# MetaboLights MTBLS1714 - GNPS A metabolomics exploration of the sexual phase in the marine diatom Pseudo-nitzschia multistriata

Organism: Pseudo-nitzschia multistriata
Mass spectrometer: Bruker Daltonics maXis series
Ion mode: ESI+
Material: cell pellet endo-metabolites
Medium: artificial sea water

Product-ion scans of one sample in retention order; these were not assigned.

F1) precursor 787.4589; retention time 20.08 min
226.9512 4 | 325.2351 6 | 351.2499 7 | 551.2477 9 | 561.4481 100 | 562.4518 33 | 563.4540 6 | 564.4641 3 | 577.2632 11 | 785.4290 5 | 787.4630 35

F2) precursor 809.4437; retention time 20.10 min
270.9856 3 | 288.9944 2 | 329.0280 5 | 555.2193 2 | 581.2341 2 | 583.4339 3 | 809.4423 100

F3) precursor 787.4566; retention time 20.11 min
325.2352 4 | 351.2504 6 | 551.2469 6 | 561.4473 100 | 562.4505 34 | 563.4564 7 | 577.2635 10 | 578.2672 3 | 785.4323 5 | 787.4606 32

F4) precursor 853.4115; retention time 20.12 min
329.0284 5 | 783.4293 6 | 853.4119 100

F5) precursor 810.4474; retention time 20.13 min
81.0698 5 | 93.0701 5 | 270.9858 5 | 329.0284 11 | 555.2188 10 | 565.4226 5 | 583.4324 10 | 584.4336 7 | 810.4465 100

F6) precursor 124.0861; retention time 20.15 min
83.0599 6 | 106.0649 3 | 122.0962 33 | 124.0868 100

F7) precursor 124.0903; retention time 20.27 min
83.0597 7 | 106.0649 3 | 122.0965 33 | 124.0869 100

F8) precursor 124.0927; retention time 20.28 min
79.0539 8 | 83.0606 13 | 122.0965 100

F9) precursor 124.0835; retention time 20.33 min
79.0540 3 | 83.0603 6 | 122.0964 37 | 124.0870 100

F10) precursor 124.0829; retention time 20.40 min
83.0604 7 | 122.0964 29 | 124.0868 100

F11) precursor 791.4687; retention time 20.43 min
79.0541 2 | 97.0284 2 | 489.2452 8 | 490.2491 2 | 543.2919 2 | 563.4632 2 | 791.4686 100

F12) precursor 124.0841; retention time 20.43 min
79.0537 3 | 83.0601 4 | 122.0962 35 | 124.0869 100
